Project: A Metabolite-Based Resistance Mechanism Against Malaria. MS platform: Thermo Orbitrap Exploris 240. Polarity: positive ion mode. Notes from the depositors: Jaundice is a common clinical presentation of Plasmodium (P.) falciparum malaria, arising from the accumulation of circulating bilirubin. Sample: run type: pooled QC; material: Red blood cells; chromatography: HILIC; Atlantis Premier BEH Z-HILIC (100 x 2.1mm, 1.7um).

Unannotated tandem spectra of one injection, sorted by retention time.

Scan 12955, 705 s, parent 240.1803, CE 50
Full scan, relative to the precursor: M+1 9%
58.065 (100), 63.039 (45), 70.238 (45), 81.505 (52), 116.527 (48)

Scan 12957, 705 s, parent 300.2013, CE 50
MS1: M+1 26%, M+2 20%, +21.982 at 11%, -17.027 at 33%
58.906 (86), 86.447 (90), 117.132 (100)

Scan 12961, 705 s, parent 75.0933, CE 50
46.065 (75), 47.068 (100), 58.910 (25), 71.783 (21)

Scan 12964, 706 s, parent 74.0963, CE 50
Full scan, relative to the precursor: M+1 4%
46.065 (11), 74.096 (100)

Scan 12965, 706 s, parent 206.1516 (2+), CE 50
58.065 (33), 59.073 (3), 60.081 (9), 70.065 (20), 84.081 (36), 98.096 (2), 128.107 (3), 138.091 (4), 143.154 (2), 183.149 (3), 184.157 (5), 195.149 (2), 197.146 (1), 206.152 (100), 240.170 (2), 241.155 (13)

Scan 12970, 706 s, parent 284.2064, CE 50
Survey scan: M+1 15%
104.400 (100), 195.317 (92)

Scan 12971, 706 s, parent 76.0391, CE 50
43.317 (42), 58.832 (40), 60.174 (41), 76.039 (100)

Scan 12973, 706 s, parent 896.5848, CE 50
94.474 (56), 110.072 (100), 117.178 (48), 129.102 (51), 209.369 (52), 617.810 (50)

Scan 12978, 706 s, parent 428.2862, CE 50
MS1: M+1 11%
63.991 (34), 70.065 (100), 84.081 (52), 89.021 (40), 137.014 (34), 428.287 (88)

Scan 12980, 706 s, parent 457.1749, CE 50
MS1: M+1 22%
55.370 (82), 67.538 (75), 80.696 (84), 137.174 (73), 220.529 (74), 243.677 (100), 340.277 (83)

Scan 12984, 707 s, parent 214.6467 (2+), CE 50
58.493 (19), 62.945 (22), 67.054 (44), 70.065 (62), 84.081 (100), 87.238 (21), 87.255 (24), 90.055 (57), 98.725 (26), 110.097 (22), 118.398 (21), 133.475 (19), 147.612 (29), 214.648 (43), 228.171 (60), 294.220 (44), 335.208 (22), 357.252 (33)

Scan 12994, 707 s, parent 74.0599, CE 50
46.065 (100), 74.060 (5)

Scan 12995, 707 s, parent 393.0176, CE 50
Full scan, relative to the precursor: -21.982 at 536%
53.925 (29), 80.077 (24), 87.058 (31), 142.949 (33), 234.210 (31), 322.253 (100)

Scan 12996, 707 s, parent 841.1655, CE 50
430.065 (90), 663.605 (100)

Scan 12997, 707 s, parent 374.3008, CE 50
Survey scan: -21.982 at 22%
70.019 (77), 71.965 (76), 89.006 (100), 90.926 (94), 105.914 (97), 108.030 (89), 157.098 (80), 181.875 (75), 227.275 (75), 266.208 (75), 278.865 (82), 286.740 (87), 288.870 (87), 300.332 (88), 301.950 (81), 318.383 (88), 358.430 (80), 366.190 (78)

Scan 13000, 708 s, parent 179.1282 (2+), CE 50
58.065 (11), 59.073 (10), 60.081 (10), 67.054 (27), 70.065 (44), 84.081 (100), 85.065 (17), 92.078 (25), 96.081 (11), 124.076 (9), 147.612 (22), 152.071 (30), 169.097 (10), 179.129 (31), 183.149 (17), 228.171 (38), 229.154 (28), 340.223 (11)

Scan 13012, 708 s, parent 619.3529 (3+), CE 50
247.177 (89), 271.610 (85), 319.422 (75), 439.776 (79), 464.116 (100), 852.098 (83)

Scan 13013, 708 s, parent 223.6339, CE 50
57.446 (44), 59.520 (43), 70.065 (100), 92.020 (46)

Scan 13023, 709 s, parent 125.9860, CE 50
46.596 (25), 47.523 (28), 51.669 (26), 51.779 (26), 56.688 (24), 58.133 (26), 69.569 (29), 77.646 (23), 84.960 (38), 85.599 (24), 108.045 (100), 120.584 (25)

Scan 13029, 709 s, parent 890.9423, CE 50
974.753 (76), 1042.786 (82), 4260.683 (100)

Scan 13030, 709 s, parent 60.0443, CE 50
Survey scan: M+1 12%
42.034 (3), 43.018 (39), 60.044 (100)

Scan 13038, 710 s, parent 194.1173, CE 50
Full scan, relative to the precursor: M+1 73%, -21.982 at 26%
58.065 (26), 95.919 (7), 107.049 (33), 135.044 (100), 194.117 (46)

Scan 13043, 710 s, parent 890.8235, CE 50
633.798 (100)

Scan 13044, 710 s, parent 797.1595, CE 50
84.081 (78), 86.096 (59), 110.071 (100), 120.081 (41), 120.108 (34), 281.118 (31), 548.949 (29)

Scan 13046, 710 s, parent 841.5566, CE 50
554.288 (100)

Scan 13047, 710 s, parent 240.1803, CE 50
53.534 (100), 64.321 (86), 90.064 (93)

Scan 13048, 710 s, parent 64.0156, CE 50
48.903 (100), 59.456 (96)

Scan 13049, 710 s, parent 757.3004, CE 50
83.699 (79), 84.081 (100), 138.097 (81), 152.827 (82), 165.360 (70), 185.670 (86), 194.589 (71), 218.663 (72)

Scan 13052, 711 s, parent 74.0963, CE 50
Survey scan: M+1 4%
46.065 (11), 74.096 (100)

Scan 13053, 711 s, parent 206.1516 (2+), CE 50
58.065 (35), 59.073 (3), 60.081 (11), 70.065 (18), 84.081 (36), 98.078 (2), 128.107 (3), 138.091 (5), 143.154 (2), 161.627 (2), 181.133 (1), 183.149 (3), 184.157 (7), 195.149 (2), 206.152 (100), 240.170 (2), 241.154 (13)
